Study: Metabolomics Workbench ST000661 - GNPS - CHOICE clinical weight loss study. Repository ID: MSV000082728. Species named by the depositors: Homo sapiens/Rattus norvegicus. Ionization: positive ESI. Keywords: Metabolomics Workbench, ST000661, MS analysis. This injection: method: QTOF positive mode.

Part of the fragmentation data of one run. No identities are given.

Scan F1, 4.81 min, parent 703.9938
* 355.071 -> 93
* 356.073 -> 76
* 357.070 -> 100
* 371.102 -> 90
* 372.103 -> 84
* 373.101 -> 86
* 431.089 -> 75
* 445.121 -> 75
* 447.120 -> 92
* 669.177 -> 63

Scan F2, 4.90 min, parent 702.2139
* 223.064 -> 19
* 266.999 -> 15
* 281.051 -> 24
* 341.019 -> 34
* 355.071 -> 77
* 371.102 -> 75
* 429.090 -> 54
* 445.121 -> 54
* 667.178 -> 17
* 702.215 -> 100

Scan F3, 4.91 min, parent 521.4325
* 59.064 -> 52
* 207.035 -> 23
* 223.068 -> 6
* 227.126 -> 3
* 281.050 -> 10
* 293.200 -> 3
* 293.215 -> 15
* 421.364 -> 12
* 521.431 -> 100

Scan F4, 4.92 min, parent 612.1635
* 207.032 -> 10
* 223.064 -> 23
* 266.999 -> 14
* 281.052 -> 92
* 297.083 -> 45
* 299.062 -> 16
* 355.071 -> 100
* 371.103 -> 41
* 595.139 -> 19
* 612.164 -> 52

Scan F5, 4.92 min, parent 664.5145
* 293.213 -> 24
* 335.259 -> 17
* 337.275 -> 18
* 367.249 -> 18
* 489.358 -> 25
* 529.389 -> 45
* 534.381 -> 14
* 576.398 -> 53
* 613.479 -> 35
* 629.476 -> 100

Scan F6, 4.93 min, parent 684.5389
* 227.128 -> 13
* 383.248 -> 9
* 385.251 -> 8
* 495.396 -> 14
* 549.420 -> 8
* 615.499 -> 20
* 649.505 -> 7
* 666.497 -> 7
* 673.520 -> 8
* 684.540 -> 100

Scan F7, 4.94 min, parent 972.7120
* 277.216 -> 2
* 293.212 -> 2
* 627.462 -> 7
* 643.459 -> 9
* 659.461 -> 3
* 821.595 -> 3
* 919.670 -> 17
* 937.679 -> 16
* 954.684 -> 7
* 972.700 -> 100

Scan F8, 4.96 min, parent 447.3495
* 177.090 -> 22
* 181.048 -> 15
* 341.018 -> 10
* 343.012 -> 17
* 387.368 -> 31
* 401.353 -> 11
* 401.379 -> 9
* 419.355 -> 10
* 429.372 -> 100
* 447.344 -> 97

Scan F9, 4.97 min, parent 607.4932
* 161.133 -> 3
* 277.215 -> 14
* 295.235 -> 3
* 313.275 -> 32
* 351.253 -> 30
* 411.342 -> 3
* 491.396 -> 3
* 547.367 -> 4
* 589.486 -> 100
* 607.489 -> 76

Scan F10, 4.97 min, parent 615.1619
* 281.049 -> 43
* 282.049 -> 42
* 283.049 -> 38
* 284.049 -> 37
* 299.084 -> 28
* 356.073 -> 44
* 357.068 -> 36
* 358.066 -> 57
* 374.102 -> 28
* 615.165 -> 100

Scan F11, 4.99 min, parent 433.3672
* 116.968 -> 12
* 149.023 -> 14
* 155.069 -> 27
* 167.067 -> 19
* 195.035 -> 49
* 239.130 -> 10
* 307.183 -> 12
* 400.993 -> 18
* 415.352 -> 14
* 433.362 -> 100

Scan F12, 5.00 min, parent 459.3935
* 59.060 -> 22
* 156.137 -> 14
* 174.149 -> 100
* 195.038 -> 5
* 325.308 -> 21
* 326.312 -> 35
* 399.325 -> 31
* 441.333 -> 61
* 459.394 -> 41

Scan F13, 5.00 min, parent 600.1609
* 223.064 -> 25
* 281.053 -> 15
* 343.069 -> 21
* 400.986 -> 100
* 415.038 -> 17
* 489.057 -> 51
* 493.082 -> 11
* 505.088 -> 32
* 583.136 -> 33
* 600.158 -> 36

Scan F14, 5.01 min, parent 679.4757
* 217.018 -> 20
* 467.357 -> 4
* 485.361 -> 100
* 507.365 -> 8
* 519.366 -> 6
* 533.374 -> 2
* 567.377 -> 2
* 679.474 -> 16

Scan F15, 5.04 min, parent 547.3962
* 163.077 -> 5
* 165.090 -> 5
* 203.103 -> 5
* 287.206 -> 4
* 356.061 -> 7
* 427.008 -> 9
* 427.356 -> 48
* 445.371 -> 34
* 487.376 -> 21
* 547.401 -> 100

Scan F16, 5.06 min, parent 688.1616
* 184.080 -> 10
* 341.019 -> 14
* 400.986 -> 22
* 415.035 -> 17
* 489.053 -> 22
* 489.087 -> 11
* 505.091 -> 25
* 637.094 -> 11
* 653.124 -> 59
* 688.158 -> 100

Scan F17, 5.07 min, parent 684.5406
* 227.127 -> 10
* 339.289 -> 19
* 351.252 -> 19
* 437.360 -> 9
* 493.388 -> 15
* 517.426 -> 12
* 549.417 -> 7
* 615.499 -> 30
* 633.511 -> 14
* 684.539 -> 100

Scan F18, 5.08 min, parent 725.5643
* 59.064 -> 59
* 184.073 -> 46
* 340.291 -> 53
* 400.985 -> 63
* 401.984 -> 53
* 469.323 -> 51
* 540.072 -> 100
* 674.504 -> 48
* 707.522 -> 49
* 708.522 -> 66

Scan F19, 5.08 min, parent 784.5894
* 184.073 -> 7
* 439.340 -> 3
* 455.337 -> 2
* 505.350 -> 2
* 573.487 -> 2
* 599.503 -> 19
* 609.432 -> 3
* 731.552 -> 2
* 766.565 -> 6
* 784.585 -> 100

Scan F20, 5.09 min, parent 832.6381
* 184.074 -> 8
* 361.274 -> 10
* 647.505 -> 100
* 784.582 -> 4
* 786.652 -> 4
* 796.590 -> 4
* 797.562 -> 9
* 814.580 -> 19
* 814.615 -> 19
* 815.573 -> 7

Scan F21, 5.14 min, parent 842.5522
* 184.073 -> 35
* 337.273 -> 3
* 341.307 -> 3
* 603.535 -> 100
* 672.464 -> 2
* 754.505 -> 8
* 806.571 -> 5
* 808.588 -> 26
* 824.585 -> 51
* 839.904 -> 5

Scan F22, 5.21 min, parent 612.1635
* 207.033 -> 12
* 223.063 -> 25
* 281.052 -> 100
* 297.083 -> 66
* 299.062 -> 14
* 355.071 -> 78
* 371.099 -> 5
* 373.082 -> 8
* 595.138 -> 19
* 612.165 -> 36

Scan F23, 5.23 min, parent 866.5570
* 341.309 -> 6
* 505.390 -> 2
* 547.466 -> 2
* 580.325 -> 3
* 627.534 -> 54
* 797.598 -> 2
* 831.579 -> 2
* 848.589 -> 3
* 863.813 -> 3
* 866.562 -> 100

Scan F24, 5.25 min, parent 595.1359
* 207.032 -> 9
* 223.064 -> 19
* 266.998 -> 12
* 281.051 -> 100
* 297.083 -> 47
* 299.062 -> 10
* 355.071 -> 89
* 371.103 -> 10
* 373.080 -> 4
* 595.137 -> 16

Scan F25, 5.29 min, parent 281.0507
* 73.051 -> 3
* 191.012 -> 2
* 192.981 -> 3
* 205.016 -> 7
* 207.034 -> 6
* 248.989 -> 29
* 265.022 -> 36
* 266.998 -> 3
* 276.990 -> 2
* 281.051 -> 100

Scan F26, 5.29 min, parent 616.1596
* 225.063 -> 17
* 281.052 -> 19
* 283.049 -> 51
* 285.049 -> 18
* 299.080 -> 37
* 357.068 -> 44
* 358.070 -> 18
* 359.067 -> 32
* 599.139 -> 28
* 616.164 -> 100

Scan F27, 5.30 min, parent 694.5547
* 277.225 -> 6
* 337.276 -> 7
* 491.370 -> 10
* 531.406 -> 29
* 545.462 -> 16
* 579.533 -> 73
* 615.489 -> 6
* 676.544 -> 8
* 677.497 -> 6
* 694.546 -> 100

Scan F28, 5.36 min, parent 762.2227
* 281.051 -> 18
* 341.018 -> 19
* 355.071 -> 47
* 371.104 -> 19
* 429.090 -> 31
* 445.119 -> 8
* 489.056 -> 10
* 503.111 -> 20
* 727.146 -> 35
* 762.218 -> 100

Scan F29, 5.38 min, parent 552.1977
* 221.089 -> 23
* 223.061 -> 29
* 266.998 -> 20
* 267.021 -> 13
* 281.050 -> 39
* 299.060 -> 14
* 355.080 -> 92
* 371.104 -> 65
* 445.117 -> 58
* 552.198 -> 100

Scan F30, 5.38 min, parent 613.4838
* 223.064 -> 7
* 224.065 -> 6
* 281.050 -> 22
* 282.052 -> 24
* 297.084 -> 14
* 298.084 -> 11
* 355.071 -> 19
* 356.072 -> 27
* 372.105 -> 6
* 613.484 -> 100

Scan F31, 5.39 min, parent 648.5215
* 337.273 -> 10
* 351.252 -> 7
* 491.377 -> 29
* 508.402 -> 5
* 531.401 -> 14
* 548.429 -> 8
* 613.486 -> 9
* 630.509 -> 9
* 631.490 -> 9
* 648.518 -> 100

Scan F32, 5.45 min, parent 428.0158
* 163.109 -> 19
* 165.092 -> 100
* 289.216 -> 50

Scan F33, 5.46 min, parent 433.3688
* 83.087 -> 7
* 116.964 -> 7
* 127.077 -> 13
* 169.097 -> 8
* 195.035 -> 10
* 289.294 -> 7
* 307.299 -> 27
* 357.073 -> 8
* 415.350 -> 8
* 433.365 -> 100

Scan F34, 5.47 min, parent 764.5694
* 293.211 -> 9
* 435.311 -> 11
* 465.288 -> 8
* 575.505 -> 30
* 579.532 -> 7
* 613.482 -> 10
* 631.498 -> 12
* 713.533 -> 11
* 747.529 -> 7
* 764.568 -> 100

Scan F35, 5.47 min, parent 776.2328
* 281.052 -> 54
* 297.084 -> 24
* 341.020 -> 42
* 355.072 -> 87
* 371.103 -> 100
* 429.090 -> 70
* 445.122 -> 63
* 503.109 -> 47
* 741.197 -> 38
* 776.234 -> 54

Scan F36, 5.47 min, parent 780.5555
* 283.051 -> 43
* 355.071 -> 47
* 356.072 -> 41
* 357.070 -> 96
* 372.103 -> 42
* 373.101 -> 100
* 431.089 -> 49
* 447.120 -> 53
* 745.195 -> 85
* 780.552 -> 45

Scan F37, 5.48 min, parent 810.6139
* 184.074 -> 4
* 339.292 -> 8
* 465.355 -> 5
* 615.498 -> 2
* 616.180 -> 4
* 625.519 -> 100
* 759.592 -> 3
* 775.580 -> 7
* 792.587 -> 3
* 792.611 -> 2

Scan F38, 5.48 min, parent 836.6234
* 491.374 -> 8
* 505.352 -> 4
* 613.487 -> 5
* 629.484 -> 3
* 651.535 -> 72
* 661.468 -> 5
* 785.588 -> 6
* 801.592 -> 6
* 819.578 -> 3
* 836.622 -> 100

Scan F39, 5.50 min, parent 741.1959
* 147.066 -> 10
* 221.084 -> 14
* 281.052 -> 100
* 326.966 -> 11
* 341.019 -> 40
* 355.071 -> 23
* 415.037 -> 28
* 429.089 -> 54
* 503.108 -> 98
* 741.194 -> 65

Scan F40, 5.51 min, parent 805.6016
* 184.073 -> 100
* 185.076 -> 15
* 508.338 -> 8
* 561.449 -> 9
* 577.376 -> 9
* 620.532 -> 17
* 649.519 -> 10
* 787.544 -> 8
* 787.600 -> 17
* 788.580 -> 9

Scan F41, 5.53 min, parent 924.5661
* 184.073 -> 14
* 730.535 -> 100
* 906.675 -> 3
* 924.578 -> 27

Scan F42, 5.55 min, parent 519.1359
* 147.065 -> 29
* 207.037 -> 6
* 281.052 -> 100
* 299.063 -> 19
* 324.987 -> 8
* 326.966 -> 10
* 341.014 -> 27
* 415.039 -> 15
* 503.111 -> 44
* 519.141 -> 19

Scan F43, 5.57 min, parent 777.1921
* 281.052 -> 47
* 355.071 -> 97
* 356.072 -> 85
* 371.103 -> 100
* 372.103 -> 100
* 430.091 -> 57
* 445.122 -> 45
* 446.121 -> 66
* 504.110 -> 49
* 742.198 -> 79

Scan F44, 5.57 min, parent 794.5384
* 483.373 -> 18
* 497.346 -> 12
* 521.350 -> 29
* 547.472 -> 14
* 549.381 -> 13
* 589.484 -> 24
* 625.522 -> 50
* 759.576 -> 38
* 776.576 -> 10
* 777.588 -> 100

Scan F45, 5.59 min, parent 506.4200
* 163.110 -> 6
* 194.132 -> 7
* 220.141 -> 12
* 401.979 -> 9
* 401.995 -> 9
* 428.347 -> 16
* 428.369 -> 26
* 446.358 -> 35
* 446.383 -> 7
* 488.415 -> 100

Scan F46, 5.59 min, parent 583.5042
* 135.122 -> 3
* 201.179 -> 3
* 267.215 -> 3
* 279.270 -> 13
* 467.385 -> 4
* 565.435 -> 5
* 565.479 -> 11
* 565.517 -> 7
* 581.630 -> 8
* 583.507 -> 100

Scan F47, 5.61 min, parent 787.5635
* 505.350 -> 2
* 599.506 -> 3
* 601.520 -> 22
* 602.523 -> 100
* 769.589 -> 7

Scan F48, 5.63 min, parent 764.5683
* 435.308 -> 9
* 449.287 -> 5
* 579.535 -> 7
* 613.480 -> 10
* 623.497 -> 15
* 631.491 -> 9
* 713.535 -> 9
* 729.529 -> 11
* 746.544 -> 5
* 764.563 -> 100

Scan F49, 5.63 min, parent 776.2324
* 266.998 -> 9
* 281.051 -> 22
* 341.018 -> 20
* 355.070 -> 49
* 371.101 -> 50
* 429.089 -> 27
* 445.120 -> 30
* 503.106 -> 20
* 741.194 -> 18
* 776.232 -> 100

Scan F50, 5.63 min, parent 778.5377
* 355.070 -> 13
* 357.069 -> 10
* 371.100 -> 10
* 373.099 -> 10
* 447.120 -> 8
* 538.291 -> 10
* 583.513 -> 8
* 719.464 -> 8
* 743.197 -> 10
* 778.539 -> 100

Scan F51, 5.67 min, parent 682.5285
* 277.220 -> 10
* 293.209 -> 13
* 353.268 -> 27
* 409.255 -> 10
* 437.289 -> 19
* 547.469 -> 19
* 605.480 -> 13
* 629.474 -> 9
* 631.500 -> 13
* 682.525 -> 100

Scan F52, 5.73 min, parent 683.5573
* 59.064 -> 18
* 173.139 -> 4
* 294.216 -> 12
* 337.286 -> 5
* 353.267 -> 5
* 371.293 -> 4
* 405.297 -> 4
* 548.466 -> 5
* 665.512 -> 11
* 683.558 -> 100

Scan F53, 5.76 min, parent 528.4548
* 229.176 -> 7
* 229.183 -> 7
* 230.184 -> 17
* 338.282 -> 40
* 339.274 -> 8
* 340.298 -> 8
* 493.418 -> 100
* 493.454 -> 7
* 509.799 -> 10
* 528.451 -> 14

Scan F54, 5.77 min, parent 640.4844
* 281.048 -> 78
* 313.278 -> 21
* 341.023 -> 22
* 415.038 -> 33
* 503.113 -> 18
* 587.468 -> 71
* 605.474 -> 79
* 607.152 -> 40
* 623.162 -> 100
* 623.502 -> 30

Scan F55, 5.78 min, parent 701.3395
* 184.074 -> 100
* 197.088 -> 7
* 318.950 -> 18
* 419.246 -> 20
* 529.393 -> 23
* 575.501 -> 28
* 575.519 -> 6
* 606.136 -> 79
* 683.495 -> 45

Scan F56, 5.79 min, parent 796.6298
* 381.232 -> 24
* 467.373 -> 94
* 505.357 -> 100
* 516.349 -> 15
* 575.501 -> 32
* 589.484 -> 74
* 610.535 -> 30
* 637.469 -> 71
* 761.589 -> 96
* 779.536 -> 25

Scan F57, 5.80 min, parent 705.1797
* 86.098 -> 3
* 125.001 -> 6
* 184.074 -> 100
* 185.077 -> 18
* 686.568 -> 3

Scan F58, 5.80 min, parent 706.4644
* 125.001 -> 4
* 184.074 -> 100
* 185.077 -> 37
* 186.078 -> 32
* 187.081 -> 4
* 688.573 -> 3
* 704.344 -> 4

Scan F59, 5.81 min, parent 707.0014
* 86.099 -> 2
* 125.002 -> 5
* 184.074 -> 100
* 185.077 -> 41
* 186.079 -> 34
* 187.082 -> 5
* 688.570 -> 4

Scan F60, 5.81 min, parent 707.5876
* 125.001 -> 4
* 184.074 -> 100
* 185.077 -> 31
* 186.078 -> 26
* 187.082 -> 7

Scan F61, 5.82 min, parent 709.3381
* 184.073 -> 100
* 186.078 -> 42
* 380.299 -> 33
* 463.988 -> 31
* 526.517 -> 47
* 613.492 -> 25
* 614.088 -> 39
* 614.480 -> 25
* 658.528 -> 47
* 674.504 -> 14

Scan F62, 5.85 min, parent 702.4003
* 184.074 -> 100
* 267.000 -> 17
* 281.051 -> 29
* 341.021 -> 41
* 355.070 -> 64
* 371.101 -> 57
* 429.089 -> 39
* 445.118 -> 34
* 576.510 -> 45
* 667.169 -> 17

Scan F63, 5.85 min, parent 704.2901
* 86.098 -> 2
* 125.000 -> 5
* 184.074 -> 100
* 185.076 -> 10
* 685.565 -> 3
* 686.564 -> 2

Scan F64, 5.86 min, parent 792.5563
* 463.339 -> 11
* 477.322 -> 8
* 538.292 -> 16
* 575.509 -> 12
* 597.526 -> 13
* 601.520 -> 25
* 757.565 -> 13
* 774.588 -> 13
* 775.576 -> 9
* 792.557 -> 100

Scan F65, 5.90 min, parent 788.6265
* 603.535 -> 100
* 647.503 -> 26

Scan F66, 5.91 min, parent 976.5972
* 184.074 -> 9
* 613.485 -> 3
* 767.580 -> 4
* 782.571 -> 100
* 807.619 -> 5
* 889.695 -> 5
* 907.701 -> 4
* 923.694 -> 6
* 941.711 -> 3
* 958.737 -> 4

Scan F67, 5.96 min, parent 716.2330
* 237.078 -> 27
* 281.050 -> 16
* 341.015 -> 41
* 355.073 -> 48
* 371.100 -> 48
* 429.091 -> 100
* 445.137 -> 20
* 575.508 -> 18
* 667.184 -> 24
* 716.232 -> 81

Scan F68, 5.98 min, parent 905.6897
* 277.219 -> 1
* 611.465 -> 4
* 627.462 -> 2
* 627.532 -> 2
* 628.544 -> 2
* 869.669 -> 3
* 870.637 -> 1
* 887.594 -> 2
* 887.671 -> 14
* 905.687 -> 100

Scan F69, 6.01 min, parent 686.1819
* 207.033 -> 6
* 223.064 -> 10
* 267.000 -> 20
* 281.052 -> 23
* 297.083 -> 8
* 355.071 -> 100
* 371.103 -> 78
* 373.083 -> 4
* 429.090 -> 8
* 686.182 -> 53

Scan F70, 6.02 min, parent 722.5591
* 184.074 -> 45
* 411.311 -> 9
* 425.289 -> 18
* 451.310 -> 16
* 573.489 -> 35
* 589.477 -> 9
* 662.479 -> 11
* 687.529 -> 10
* 705.527 -> 18
* 722.555 -> 100

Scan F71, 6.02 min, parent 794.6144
* 184.074 -> 41
* 293.212 -> 38
* 465.355 -> 7
* 467.375 -> 57
* 521.348 -> 100
* 533.422 -> 8
* 605.478 -> 64
* 725.573 -> 10
* 759.581 -> 17
* 777.585 -> 17

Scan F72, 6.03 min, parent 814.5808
* 341.306 -> 6
* 342.311 -> 6
* 343.312 -> 3
* 627.533 -> 22
* 628.539 -> 45
* 629.543 -> 100
* 673.518 -> 3
* 714.534 -> 2
* 796.597 -> 8
* 797.553 -> 6

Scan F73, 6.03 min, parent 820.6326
* 293.212 -> 13
* 491.371 -> 6
* 493.390 -> 25
* 505.353 -> 5
* 521.348 -> 35
* 523.365 -> 4
* 631.494 -> 28
* 785.592 -> 8
* 803.603 -> 11
* 820.629 -> 100

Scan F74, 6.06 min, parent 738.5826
* 184.073 -> 6
* 409.331 -> 13
* 421.296 -> 6
* 549.488 -> 8
* 597.488 -> 18
* 615.502 -> 18
* 685.538 -> 7
* 703.520 -> 10
* 703.543 -> 5
* 738.572 -> 100

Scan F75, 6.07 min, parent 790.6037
* 184.074 -> 12
* 603.536 -> 14
* 604.540 -> 31
* 605.543 -> 100
* 649.521 -> 16
* 732.554 -> 39

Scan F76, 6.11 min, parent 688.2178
* 223.064 -> 25
* 281.052 -> 47
* 283.049 -> 31
* 355.070 -> 83
* 356.073 -> 44
* 357.068 -> 100
* 371.101 -> 35
* 372.103 -> 21
* 373.101 -> 52
* 431.087 -> 34

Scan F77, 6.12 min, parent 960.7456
* 613.485 -> 11
* 627.464 -> 7
* 655.564 -> 3
* 783.577 -> 4
* 889.698 -> 3
* 907.708 -> 18
* 925.705 -> 8
* 942.667 -> 4
* 942.708 -> 6
* 960.737 -> 100

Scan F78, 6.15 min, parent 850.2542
* 267.000 -> 16
* 281.052 -> 27
* 341.019 -> 30
* 355.071 -> 100
* 371.102 -> 67
* 429.090 -> 37
* 445.122 -> 40
* 503.108 -> 13
* 815.217 -> 28
* 850.253 -> 83

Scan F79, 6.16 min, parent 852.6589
* 281.051 -> 36
* 341.019 -> 34
* 355.070 -> 99
* 356.071 -> 47
* 357.069 -> 68
* 371.103 -> 56
* 372.103 -> 32
* 373.101 -> 47
* 817.209 -> 54
* 852.659 -> 100

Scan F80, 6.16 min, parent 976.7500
* 184.073 -> 12
* 613.484 -> 4
* 629.474 -> 3
* 782.571 -> 100
* 783.575 -> 3
* 907.707 -> 4
* 923.697 -> 2
* 958.720 -> 2
* 976.744 -> 62

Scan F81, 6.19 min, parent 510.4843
* 224.232 -> 11
* 236.236 -> 63
* 264.269 -> 100
* 264.293 -> 23
* 282.285 -> 21
* 341.295 -> 10
* 462.468 -> 12
* 474.478 -> 27
* 492.480 -> 73
* 492.498 -> 25

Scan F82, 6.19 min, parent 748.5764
* 184.075 -> 100
* 185.076 -> 24
* 337.283 -> 25
* 449.293 -> 12
* 451.303 -> 72
* 451.323 -> 17
* 599.504 -> 95
* 615.509 -> 25
* 730.561 -> 24
* 731.538 -> 73

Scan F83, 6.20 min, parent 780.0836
* 125.002 -> 25
* 166.067 -> 6
* 184.075 -> 100
* 184.858 -> 9
* 184.971 -> 6
* 496.342 -> 9
* 575.509 -> 13
* 758.572 -> 92
* 759.587 -> 6
* 760.573 -> 9

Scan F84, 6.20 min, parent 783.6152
* 86.099 -> 3
* 125.001 -> 7
* 184.074 -> 100
* 185.077 -> 32
* 781.092 -> 10

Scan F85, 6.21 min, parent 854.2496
* 184.076 -> 46
* 185.077 -> 17
* 355.071 -> 16
* 357.068 -> 26
* 358.071 -> 14
* 372.102 -> 14
* 373.105 -> 15
* 783.582 -> 19
* 819.219 -> 17
* 854.251 -> 100

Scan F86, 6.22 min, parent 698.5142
* 281.049 -> 6
* 283.051 -> 18
* 311.260 -> 71
* 337.272 -> 12
* 362.251 -> 6
* 388.257 -> 22
* 388.281 -> 6
* 425.315 -> 23
* 557.495 -> 49
* 698.508 -> 100

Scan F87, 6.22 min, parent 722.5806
* 184.074 -> 100
* 185.076 -> 28
* 186.079 -> 12
* 269.227 -> 5
* 359.261 -> 6
* 361.274 -> 42
* 362.245 -> 20
* 579.528 -> 5
* 581.496 -> 14
* 720.255 -> 3

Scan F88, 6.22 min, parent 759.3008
* 86.099 -> 2
* 125.001 -> 5
* 184.075 -> 100
* 185.077 -> 6

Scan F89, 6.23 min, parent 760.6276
* 86.099 -> 2
* 125.001 -> 5
* 184.075 -> 100
* 185.078 -> 44
* 186.079 -> 20
* 758.165 -> 9

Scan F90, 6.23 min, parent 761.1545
* 86.099 -> 3
* 125.001 -> 5
* 184.075 -> 100
* 185.078 -> 32
* 186.079 -> 13
* 758.175 -> 2

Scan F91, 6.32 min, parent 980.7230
* 785.596 -> 3
* 786.595 -> 10
* 844.606 -> 1
* 862.623 -> 2
* 892.631 -> 2
* 926.686 -> 2
* 944.702 -> 11
* 946.715 -> 7
* 962.711 -> 45
* 980.721 -> 100

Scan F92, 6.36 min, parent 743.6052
* 184.074 -> 30
* 313.276 -> 9
* 314.278 -> 6
* 315.281 -> 5
* 575.506 -> 4
* 599.506 -> 12
* 600.510 -> 25
* 601.510 -> 21
* 602.514 -> 100
* 743.599 -> 76

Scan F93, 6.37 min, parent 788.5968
* 184.074 -> 13
* 185.077 -> 4
* 186.078 -> 4
* 603.535 -> 100
* 784.583 -> 6
* 788.596 -> 94

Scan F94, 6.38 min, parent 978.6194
* 184.074 -> 11
* 615.498 -> 5
* 784.586 -> 100
* 909.713 -> 3
* 925.715 -> 2
* 978.617 -> 18

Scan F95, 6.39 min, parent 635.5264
* 319.198 -> 28
* 337.276 -> 10
* 339.292 -> 7
* 341.305 -> 31
* 351.253 -> 24
* 353.267 -> 16
* 535.439 -> 7
* 575.394 -> 23
* 617.515 -> 100
* 635.521 -> 83

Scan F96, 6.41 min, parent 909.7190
* 604.549 -> 2
* 613.487 -> 2
* 615.498 -> 11
* 627.457 -> 6
* 795.615 -> 3
* 840.679 -> 3
* 874.675 -> 2
* 891.629 -> 2
* 891.705 -> 14
* 909.709 -> 100

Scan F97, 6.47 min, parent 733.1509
* 125.001 -> 6
* 184.074 -> 100
* 185.077 -> 16
* 714.598 -> 3

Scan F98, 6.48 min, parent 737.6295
* 125.000 -> 4
* 184.074 -> 100
* 185.077 -> 41
* 186.078 -> 30
* 187.081 -> 4
* 686.548 -> 3
* 734.571 -> 6
* 735.250 -> 3

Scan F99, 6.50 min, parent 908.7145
* 545.460 -> 5
* 561.454 -> 6
* 611.465 -> 4
* 725.579 -> 5
* 755.585 -> 5
* 821.667 -> 8
* 837.667 -> 4
* 839.673 -> 12
* 890.700 -> 8
* 908.706 -> 100

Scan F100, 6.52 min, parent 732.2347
* 86.099 -> 2
* 125.001 -> 4
* 184.073 -> 100
* 729.298 -> 3

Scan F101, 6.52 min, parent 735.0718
* 86.099 -> 4
* 125.001 -> 8
* 184.074 -> 100
* 496.340 -> 2
* 732.241 -> 5

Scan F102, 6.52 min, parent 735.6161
* 86.099 -> 4
* 125.000 -> 10
* 184.074 -> 100
* 184.856 -> 9
* 184.967 -> 4
* 185.076 -> 41
* 479.331 -> 2
* 496.338 -> 3
* 497.342 -> 4
* 733.243 -> 14

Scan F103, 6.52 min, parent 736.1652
* 86.098 -> 3
* 125.000 -> 7
* 184.073 -> 100
* 185.076 -> 19
* 733.239 -> 3

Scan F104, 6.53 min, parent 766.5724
* 184.073 -> 31
* 339.290 -> 11
* 625.519 -> 97
* 766.564 -> 100

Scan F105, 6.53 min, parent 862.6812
* 227.128 -> 4
* 545.384 -> 4
* 547.400 -> 4
* 563.394 -> 43
* 565.409 -> 33
* 601.518 -> 44
* 809.627 -> 5
* 827.632 -> 4
* 845.647 -> 3
* 862.674 -> 100

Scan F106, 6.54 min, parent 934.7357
* 293.211 -> 7
* 589.484 -> 12
* 605.478 -> 15
* 643.457 -> 17
* 775.568 -> 13
* 865.691 -> 4
* 881.686 -> 14
* 899.698 -> 20
* 916.718 -> 4
* 934.731 -> 100

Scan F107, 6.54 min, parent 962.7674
* 184.073 -> 13
* 615.500 -> 52
* 627.465 -> 21
* 768.591 -> 100
* 785.595 -> 19
* 827.645 -> 10
* 891.711 -> 15
* 909.718 -> 68
* 927.727 -> 21
* 944.694 -> 13

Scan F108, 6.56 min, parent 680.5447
* 381.261 -> 4
* 383.243 -> 5
* 383.278 -> 20
* 463.349 -> 4
* 491.378 -> 48
* 491.408 -> 42
* 493.389 -> 5
* 519.440 -> 33
* 645.491 -> 9
* 680.547 -> 100

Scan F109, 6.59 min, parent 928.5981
* 184.074 -> 14
* 734.569 -> 100
* 810.604 -> 2
* 910.667 -> 2
* 910.704 -> 3
* 928.602 -> 22

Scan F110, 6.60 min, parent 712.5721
* 277.219 -> 7
* 383.317 -> 29
* 477.359 -> 6
* 489.398 -> 11
* 505.391 -> 29
* 549.493 -> 7
* 563.501 -> 8
* 661.545 -> 16
* 677.532 -> 6
* 712.569 -> 100

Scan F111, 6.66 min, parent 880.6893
* 411.311 -> 11
* 489.359 -> 4
* 517.425 -> 9
* 533.421 -> 9
* 611.467 -> 6
* 711.553 -> 6
* 793.634 -> 4
* 795.650 -> 14
* 811.644 -> 12
* 880.687 -> 100

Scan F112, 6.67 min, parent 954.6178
* 184.073 -> 13
* 760.585 -> 100
* 954.618 -> 18

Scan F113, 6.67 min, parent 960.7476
* 613.484 -> 8
* 615.499 -> 11
* 631.491 -> 15
* 643.456 -> 13
* 801.590 -> 11
* 891.709 -> 11
* 907.704 -> 15
* 925.714 -> 19
* 942.731 -> 7
* 960.747 -> 100

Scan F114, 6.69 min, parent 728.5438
* 264.269 -> 28
* 282.279 -> 5
* 363.280 -> 6
* 364.290 -> 5
* 365.281 -> 5
* 530.532 -> 7
* 548.544 -> 26
* 587.533 -> 9
* 710.595 -> 60
* 728.552 -> 100

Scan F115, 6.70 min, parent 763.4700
* 184.074 -> 100
* 185.077 -> 37
* 186.078 -> 26
* 355.071 -> 25
* 356.072 -> 40
* 357.071 -> 40
* 358.069 -> 26
* 371.104 -> 27
* 372.102 -> 38
* 373.101 -> 35

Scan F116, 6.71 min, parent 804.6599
* 277.217 -> 16
* 491.373 -> 10
* 493.389 -> 33
* 505.354 -> 34
* 507.331 -> 22
* 547.473 -> 11
* 599.501 -> 9
* 615.500 -> 40
* 786.608 -> 14
* 787.609 -> 100

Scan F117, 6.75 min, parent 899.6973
* 293.212 -> 5
* 575.508 -> 2
* 576.512 -> 2
* 589.484 -> 7
* 605.479 -> 10
* 625.445 -> 3
* 643.458 -> 12
* 863.666 -> 3
* 881.685 -> 20
* 899.692 -> 100

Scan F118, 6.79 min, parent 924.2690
* 266.999 -> 6
* 281.048 -> 13
* 341.017 -> 16
* 355.073 -> 47
* 371.102 -> 35
* 429.089 -> 37
* 445.121 -> 22
* 519.141 -> 7
* 889.243 -> 13
* 924.275 -> 100
